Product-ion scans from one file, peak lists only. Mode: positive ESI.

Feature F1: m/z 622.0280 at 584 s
98.920 7
121.000 8
254.927 5
544.703 5
603.284 6
622.019 16
622.023 22
622.027 100
622.031 47
622.035 87

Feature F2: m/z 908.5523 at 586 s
105.069 56
105.070 49
105.072 100
133.089 75
133.091 53
134.090 31
908.548 53
908.553 81
908.558 84
908.563 31

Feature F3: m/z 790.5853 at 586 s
133.087 92
133.089 100
177.110 32
177.113 43
207.126 22
344.231 19
790.581 32
790.585 94
790.589 73
790.594 33

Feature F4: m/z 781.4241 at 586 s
124.086 22
133.089 15
142.062 8
417.189 20
457.216 9
685.973 6
765.531 7
779.485 28
781.414 23
781.427 100

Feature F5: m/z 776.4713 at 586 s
105.072 97
133.087 27
133.103 11
178.119 10
309.194 11
655.388 18
759.444 10
759.457 14
760.450 15
776.479 100

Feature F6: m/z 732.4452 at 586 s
105.069 27
105.070 100
105.072 64
105.074 50
133.089 50
732.436 25
732.440 40
732.444 34
732.448 36
732.453 45

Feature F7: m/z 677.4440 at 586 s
105.046 39
147.086 26
600.055 20
604.356 29
634.054 25
668.630 19
677.440 34
677.445 32
677.449 15
677.453 100

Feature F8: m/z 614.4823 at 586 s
133.087 16
133.089 23
415.251 17
415.258 30
415.261 13
416.260 9
597.457 9
614.483 64
614.487 100
614.491 26

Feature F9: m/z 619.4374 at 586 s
583.353 2
585.455 5
617.495 3
617.503 2
619.432 13
619.436 30
619.440 100
619.444 65

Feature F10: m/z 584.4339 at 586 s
103.039 16
103.041 46
385.204 22
385.207 36
385.211 35
385.214 11
386.216 11
584.434 16
584.438 100
584.442 16

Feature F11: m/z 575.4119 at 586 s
147.080 4
153.056 3
159.117 6
199.135 7
227.135 3
374.239 4
510.601 6
575.411 48
575.415 100
575.419 30

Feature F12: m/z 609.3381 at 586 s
122.981 5
178.119 5
486.085 4
609.331 13
609.339 15
609.342 100
609.346 70

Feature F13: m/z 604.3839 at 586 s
121.066 28
163.078 46
177.129 100
207.103 20
263.165 53
475.234 21
476.237 16
531.296 38
604.383 47
604.391 50

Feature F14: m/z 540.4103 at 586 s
103.041 53
103.042 17
341.180 21
341.183 100
341.186 47
342.182 10
342.188 12
540.408 17
540.411 31
540.415 32

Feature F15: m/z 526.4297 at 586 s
133.087 23
177.113 11
327.202 23
327.205 100
327.208 21
328.206 14
328.209 10
526.426 9
526.433 63
526.437 16

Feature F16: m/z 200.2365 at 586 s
116.142 2
116.146 14
116.147 5
117.149 3
200.236 15
200.238 100

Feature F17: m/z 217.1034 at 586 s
134.946 10
139.953 9
155.070 15
155.072 12
165.113 15
171.120 12
200.102 12
217.105 70
217.107 100

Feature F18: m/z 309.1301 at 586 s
97.993 49
101.951 40
105.072 32
137.061 38
188.072 36
198.060 38
209.956 35
225.044 39
309.130 100
309.133 100

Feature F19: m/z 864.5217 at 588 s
101.060 100
105.072 69
106.075 56
118.095 23
133.091 19
221.144 18
245.180 24
847.492 18
864.516 75
864.534 56

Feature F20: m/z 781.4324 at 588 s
105.070 23
106.075 21
131.087 24
142.064 29
155.070 21
781.423 62
781.427 20
781.432 26
781.436 74
781.441 100

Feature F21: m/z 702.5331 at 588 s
127.150 20
133.087 35
133.089 29
177.115 39
503.303 22
504.314 23
702.528 25
702.532 19
702.536 86
702.540 100

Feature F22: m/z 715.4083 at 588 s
105.070 100
105.072 76
106.077 33
133.091 30
139.085 36
149.098 29
227.130 32
330.193 33
507.346 30
508.297 33

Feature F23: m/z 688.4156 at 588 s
105.070 30
105.072 100
105.074 21
133.089 15
567.332 11
567.339 9
688.413 24
688.417 17
688.421 16
688.425 16

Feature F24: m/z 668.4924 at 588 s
101.060 43
101.061 100
101.063 22
173.118 20
173.121 31
173.123 33
245.175 26
245.180 17
245.182 10
466.350 11

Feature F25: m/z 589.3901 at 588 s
121.066 21
177.129 29
207.103 28
263.165 25
263.168 25
263.170 16
264.171 13
589.388 36
589.392 100
589.396 41

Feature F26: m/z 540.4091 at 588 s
103.039 61
103.076 10
163.102 13
191.092 10
237.123 10
295.177 39
341.183 100
342.182 10
523.385 25
540.415 83

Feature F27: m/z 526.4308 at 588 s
133.089 14
177.115 12
327.202 47
327.205 100
327.208 33
328.206 17
328.209 13
526.430 13
526.433 76
526.437 40

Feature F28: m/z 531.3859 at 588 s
133.083 4
277.214 5
329.209 4
403.232 5
515.268 3
515.361 4
516.362 4
529.443 2
531.387 36
531.390 100

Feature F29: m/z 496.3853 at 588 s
103.039 18
103.041 42
103.044 24
131.073 42
297.154 30
297.156 100
297.159 44
297.162 47
298.149 22
496.382 20

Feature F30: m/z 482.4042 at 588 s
133.087 11
283.176 95
283.179 100
283.181 33
284.182 7
465.378 12
465.382 9
482.402 20
482.406 8
482.409 14

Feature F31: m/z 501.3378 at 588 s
96.091 6
198.040 6
377.173 4
397.175 4
421.191 7
448.352 6
451.063 5
501.337 40
501.341 100
501.345 32

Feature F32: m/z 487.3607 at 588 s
135.120 5
445.146 4
448.252 1
472.338 8
487.354 24
487.361 14
487.365 100
487.368 37

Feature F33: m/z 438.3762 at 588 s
133.085 5
133.089 18
177.115 4
239.147 20
239.150 51
239.152 100
239.155 38
240.153 6
240.155 16
240.158 7

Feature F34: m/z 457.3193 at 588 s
129.072 25
224.139 23
399.306 21
457.314 49
457.317 19
457.320 100

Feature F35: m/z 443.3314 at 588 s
104.010 3
104.059 2
264.245 2
291.234 4
379.251 2
387.326 2
401.270 4
443.330 25
443.334 100
443.337 83

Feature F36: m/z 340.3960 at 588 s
340.393 33
340.395 100
340.398 99
340.401 60
340.404 16
340.422 6
340.880 1

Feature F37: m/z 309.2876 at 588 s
95.085 49
141.132 54
179.177 61
249.259 54
266.286 41
266.289 72
267.270 28
291.264 87
292.268 46
309.291 100

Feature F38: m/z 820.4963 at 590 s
105.069 19
105.070 100
105.072 63
105.074 25
133.087 58
133.091 22
820.495 48
820.499 44
820.504 92
820.509 36

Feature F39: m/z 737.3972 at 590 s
111.043 12
127.037 11
127.041 11
133.089 10
215.130 10
607.643 12
695.955 9
737.396 23
737.401 100
737.405 82

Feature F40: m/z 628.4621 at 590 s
103.042 36
121.068 34
131.071 35
133.094 34
134.095 43
213.121 37
429.230 50
430.242 31
628.464 100
628.468 32

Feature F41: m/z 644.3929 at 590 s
105.072 100
105.074 58
165.098 25
419.241 41
457.871 37
627.367 25
644.390 28
644.394 43
644.398 40
644.402 41

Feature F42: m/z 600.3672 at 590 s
105.069 27
105.070 100
105.072 78
375.215 13
375.221 11
375.224 11
479.277 15
479.287 21
480.284 10
583.342 10

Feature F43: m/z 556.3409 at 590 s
105.069 43
105.070 100
105.072 98
105.074 28
121.066 20
227.130 26
331.190 19
331.196 22
556.342 32
556.346 34

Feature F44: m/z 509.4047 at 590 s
133.085 26
133.087 65
133.089 26
177.117 22
327.196 33
327.199 30
327.202 66
327.205 100
327.208 43
339.291 21

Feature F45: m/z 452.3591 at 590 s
103.039 100
103.041 79
103.042 48
103.079 35
135.083 30
207.124 52
207.128 40
253.131 66
253.134 40
436.344 56

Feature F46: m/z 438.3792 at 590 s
133.087 12
239.150 24
239.152 100
239.155 16
240.153 4
240.155 4
240.158 5
421.353 7

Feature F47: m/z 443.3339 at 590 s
171.141 1
285.179 1
355.219 1
398.394 1
407.332 2
443.337 100
443.340 32

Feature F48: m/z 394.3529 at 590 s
107.074 5
133.087 18
133.091 9
140.996 6
151.100 6
195.124 100
195.126 34
195.128 32
196.127 15
197.129 7

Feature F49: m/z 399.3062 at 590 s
130.964 6
191.073 4
270.122 5
340.191 9
399.306 34
399.310 100

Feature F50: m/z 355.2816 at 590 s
249.262 12
340.255 3
355.281 37
355.284 100

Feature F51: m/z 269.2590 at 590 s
97.107 18
100.114 31
102.132 24
184.209 36
186.222 41
186.224 100
186.226 49
186.228 19
269.258 23
269.263 37

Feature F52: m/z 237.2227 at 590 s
97.066 14
108.059 15
109.068 17
110.105 16
124.052 16
125.096 14
181.159 25
237.221 29
237.223 100
237.226 69

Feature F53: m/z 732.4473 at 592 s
105.069 38
105.070 61
105.072 100
105.074 29
177.110 13
732.440 25
732.444 14
732.448 41
732.453 37
732.457 41

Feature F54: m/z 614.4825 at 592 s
133.083 14
163.153 13
219.130 16
415.251 28
415.255 27
416.263 13
597.468 15
614.479 52
614.487 100
614.491 71

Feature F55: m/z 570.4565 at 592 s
133.089 53
177.121 29
327.208 31
371.228 100
371.231 97
371.234 63
371.267 35
570.452 37
570.456 47
570.460 97

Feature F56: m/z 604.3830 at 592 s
163.078 52
163.082 15
177.127 75
177.132 63
178.132 16
207.103 20
207.108 22
263.168 41
475.234 31
604.387 100

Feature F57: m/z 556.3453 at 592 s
105.072 100
105.074 30
227.132 41
331.190 36
331.193 27
331.196 23
435.252 25
435.262 24
539.317 27
556.346 21

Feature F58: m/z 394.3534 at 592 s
133.087 13
151.098 7
195.122 28
195.124 100
195.126 94
196.125 9
196.127 7
267.164 16
267.166 6
313.172 15

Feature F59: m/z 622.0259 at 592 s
206.099 9
231.976 8
386.962 9
537.707 10
578.566 7
622.019 33
622.023 25
622.027 52
622.031 100
622.035 38

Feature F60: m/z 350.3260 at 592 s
107.071 7
133.085 6
133.087 5
151.098 100
151.100 60
151.101 15
151.152 5
267.166 7
268.170 7
303.188 4

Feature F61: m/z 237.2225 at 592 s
97.104 32
105.072 50
107.087 30
137.133 36
137.139 34
151.113 37
157.161 33
237.221 42
237.223 90
237.226 100

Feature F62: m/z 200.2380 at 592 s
114.130 3
116.144 3
116.146 10
116.147 2
128.064 1
200.238 32
200.241 100

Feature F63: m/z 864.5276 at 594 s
101.063 40
105.070 76
105.072 100
133.087 84
133.089 87
133.091 44
864.525 78
864.530 65
864.534 43
864.539 46

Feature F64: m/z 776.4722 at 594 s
105.070 100
105.072 13
106.077 18
131.087 19
133.087 14
133.089 28
442.210 18
585.321 16
776.475 31
776.479 26

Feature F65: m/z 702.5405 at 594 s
133.083 17
133.089 100
503.293 23
503.307 17
700.435 18
700.536 22
702.532 81
702.536 62
702.540 40
702.545 91

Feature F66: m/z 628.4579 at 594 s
103.039 26
103.047 29
103.079 32
105.067 32
132.075 32
133.087 100
279.148 36
429.210 29
547.976 27
628.464 39

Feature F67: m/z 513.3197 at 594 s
105.070 56
105.072 100
105.074 24
106.074 22
169.135 13
279.257 13
287.174 16
389.219 14
391.179 13
451.295 18

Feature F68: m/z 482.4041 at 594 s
265.161 18
283.173 55
283.176 36
283.179 58
283.181 100
284.182 16
353.181 15
465.375 19
465.378 19
482.406 17

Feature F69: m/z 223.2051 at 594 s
95.088 21
107.085 14
109.103 13
121.101 12
121.106 14
122.104 12
125.096 17
153.128 31
223.205 51
223.208 100

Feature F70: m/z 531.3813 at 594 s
121.101 41
241.185 14
293.163 44
454.260 25
512.380 23
515.357 34
515.361 100
516.369 21
529.367 23
531.383 49

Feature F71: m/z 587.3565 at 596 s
121.066 48
121.068 28
177.129 62
177.132 50
207.101 37
207.105 74
207.108 42
263.168 100
263.170 56
264.171 32

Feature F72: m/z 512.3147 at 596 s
105.069 40
105.070 100
105.072 98
105.074 16
106.075 28
183.106 20
209.137 12
287.166 18
327.205 17
512.320 13

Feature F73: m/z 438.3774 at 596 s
133.087 10
239.147 19
239.150 100
239.152 50
239.155 21
240.062 11
378.307 12
419.209 12
419.312 11
423.328 12

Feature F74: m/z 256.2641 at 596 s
97.102 2
101.076 3
116.836 1
130.125 3
130.128 2
144.138 4
158.156 1
228.248 3
256.264 16
256.266 100

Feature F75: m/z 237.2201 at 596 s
95.053 62
97.068 55
97.070 66
107.087 85
135.118 62
179.182 100

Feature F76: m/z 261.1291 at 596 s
99.030 33
178.069 35
178.886 26
180.910 27
182.894 31
184.889 40
199.126 34
234.941 32
261.128 53
261.131 100

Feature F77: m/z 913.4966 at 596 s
102.060 100
522.308 47
873.142 19
879.898 19
911.561 19
913.509 67

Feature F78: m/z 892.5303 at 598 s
105.070 73
105.072 100
105.074 48
133.087 27
133.089 26
149.098 39
177.115 30
892.534 57
892.539 51
892.544 84

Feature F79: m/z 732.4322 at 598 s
102.068 17
105.070 74
105.072 100
105.074 23
105.077 17
121.068 15
133.087 15
133.092 15
611.361 17
716.418 17

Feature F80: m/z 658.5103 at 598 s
133.085 16
133.087 49
395.284 16
460.282 22
522.080 16
658.503 15
658.507 20
658.511 100
658.515 17
658.519 38

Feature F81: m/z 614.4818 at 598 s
131.073 15
133.087 24
133.089 18
415.255 33
415.258 22
415.261 11
614.479 43
614.483 42
614.487 100
614.491 34

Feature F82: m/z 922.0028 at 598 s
645.630 14
746.012 17
811.341 4
815.677 3
830.356 13
874.268 15
901.261 11
921.997 19
922.006 44
922.016 100

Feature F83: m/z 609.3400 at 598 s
177.113 3
508.297 4
591.335 3
609.342 100
609.346 35

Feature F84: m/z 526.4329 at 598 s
125.133 22
133.087 67
271.268 25
315.284 22
327.199 19
327.205 47
509.405 100
510.408 32
526.433 54
526.440 32

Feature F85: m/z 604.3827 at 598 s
163.076 37
177.129 86
177.132 83
207.103 41
263.165 47
263.168 72
475.234 60
604.383 100
604.387 54
604.391 48

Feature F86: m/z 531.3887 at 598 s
95.087 38
97.102 30
133.087 46
174.951 38
178.121 29
227.132 37
372.163 30
515.361 68
531.383 100
531.394 64

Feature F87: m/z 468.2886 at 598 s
105.070 84
105.072 100
105.074 28
149.055 9
225.134 10
269.154 15
388.427 12
434.376 9
451.365 12
468.287 13

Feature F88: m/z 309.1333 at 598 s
105.072 16
119.088 15
150.900 13
173.100 11
247.934 16
255.013 13
273.187 13
309.130 42
309.133 100
309.135 46

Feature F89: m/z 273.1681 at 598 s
100.077 28
122.022 21
136.086 26
151.076 25
160.926 25
214.072 20
215.886 27
273.166 24
273.169 100
273.172 92

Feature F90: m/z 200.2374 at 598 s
116.142 4
116.144 5
116.146 8
116.147 4
117.149 2
200.238 100
200.241 46

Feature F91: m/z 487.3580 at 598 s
121.066 21
123.990 33
255.177 25
315.186 29
406.195 20
471.343 23
472.335 20
487.358 33
487.361 28
487.365 100

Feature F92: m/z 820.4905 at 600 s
105.070 100
105.072 24
105.075 30
121.066 20
125.098 32
133.089 31
149.096 34
265.174 24
804.482 19
820.499 29

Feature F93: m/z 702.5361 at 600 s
133.089 27
133.092 21
161.123 21
503.307 32
503.314 23
702.528 79
702.532 78
702.536 98
702.540 46
702.545 100

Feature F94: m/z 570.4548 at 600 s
105.070 30
131.963 23
371.228 34
371.231 100
371.234 29
371.264 23
570.449 22
570.452 39
570.456 50
570.460 52

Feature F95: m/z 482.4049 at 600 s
283.173 44
283.176 69
283.179 94
283.181 70
284.179 38
465.378 74
465.382 34
465.385 100
465.392 40
466.388 48

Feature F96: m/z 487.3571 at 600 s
117.069 26
134.097 24
139.149 26
359.206 26
409.376 25
469.317 25
471.181 26
471.332 33
487.358 31
487.361 100

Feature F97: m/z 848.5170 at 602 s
105.070 71
105.072 49
105.074 28
115.112 32
133.085 62
133.089 100
265.166 32
848.514 63
848.519 55
848.523 43

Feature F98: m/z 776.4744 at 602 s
105.070 100
105.072 74
105.075 30
133.089 29
133.102 22
760.455 25
776.470 96
776.475 63
776.479 68
776.483 67

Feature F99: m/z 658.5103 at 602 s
117.093 20
133.089 39
459.276 11
459.279 17
459.286 13
510.347 10
658.507 100
658.511 29
658.515 66
658.519 35

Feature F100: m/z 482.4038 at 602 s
100.077 38
121.102 18
123.082 18
221.140 17
221.142 20
283.176 96
283.179 100
283.205 21
284.174 18
465.378 59

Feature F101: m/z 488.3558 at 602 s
95.085 48
119.081 40
149.102 43
162.995 41
163.112 52
165.094 52
369.212 41
423.104 41
471.332 43
471.343 100

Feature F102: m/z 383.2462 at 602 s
101.940 12
107.071 41
107.072 100
107.074 46
108.075 15
257.251 11
305.291 20
341.218 7
362.228 20
366.339 6

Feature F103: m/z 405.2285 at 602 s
105.070 5
185.091 5
325.270 40
325.272 100
325.275 94
325.278 39
326.273 9
326.276 25
326.279 25
326.288 4

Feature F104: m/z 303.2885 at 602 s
107.075 71
212.233 10
212.242 58
213.238 100

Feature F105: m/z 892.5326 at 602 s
105.069 40
105.070 100
105.072 57
121.068 26
133.085 42
133.089 35
147.080 20
147.082 25
892.539 24
892.544 22

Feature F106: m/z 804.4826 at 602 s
103.055 43
105.074 35
133.087 36
225.129 35
262.896 38
804.486 76
804.491 100

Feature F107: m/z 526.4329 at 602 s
133.091 25
134.099 28
327.199 54
327.202 49
327.205 100
327.208 53
327.216 34
328.206 37
526.433 79
526.437 35

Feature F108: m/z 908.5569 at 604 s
105.070 85
105.072 100
133.083 27
133.089 48
235.110 22
908.548 27
908.553 34
908.558 78
908.563 32
908.567 30

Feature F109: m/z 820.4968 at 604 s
105.069 46
105.070 100
105.072 76
105.074 39
106.075 52
133.089 35
820.495 63
820.499 79
820.504 37
820.509 84

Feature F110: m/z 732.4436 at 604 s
105.070 24
105.072 100
105.074 38
121.068 7
133.087 9
138.101 8
177.115 11
715.428 13
732.448 20
732.453 13

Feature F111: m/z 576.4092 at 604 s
111.044 34
113.097 31
161.098 30
173.121 40
185.085 66
413.296 45
542.345 34
576.405 88
576.409 51
576.416 100

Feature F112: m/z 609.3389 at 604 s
105.143 2
130.161 6
568.115 5
593.269 4
609.335 30
609.339 14
609.342 100
609.346 78

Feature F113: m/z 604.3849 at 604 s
163.078 44
177.132 83
178.136 14
207.101 15
207.105 34
219.144 14
263.168 75
531.292 20
532.305 16
604.387 100

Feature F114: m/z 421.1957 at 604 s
122.108 37
127.112 100
127.116 84
149.026 45
275.268 38
307.307 33
325.272 93
326.273 48
326.302 30
405.230 31

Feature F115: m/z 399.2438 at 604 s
97.992 31
101.096 41
143.013 45
199.080 50
255.142 36
299.162 91
299.165 46
299.168 100
300.169 30
301.169 30

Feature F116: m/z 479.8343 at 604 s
133.089 66
222.147 44
232.135 61
363.230 46
373.213 100
373.216 92
373.716 52
373.723 62
373.729 49
374.221 45

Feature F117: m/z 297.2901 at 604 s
253.071 6
253.252 41
253.255 100
254.284 36
256.261 53
281.254 39
297.290 83
297.293 34

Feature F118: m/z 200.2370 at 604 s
116.081 1
116.142 3
116.144 14
116.146 7
200.238 81
200.241 100

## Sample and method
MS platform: timsTOF fleX
Sample: method: timsTOF fleX; run type: blank
Data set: TIMSCONVERT Raw Data LC-TIMS-MS/MS MALDI-TIMS-qTOF-DD MAALDI-TIMS-qTOF-IMS
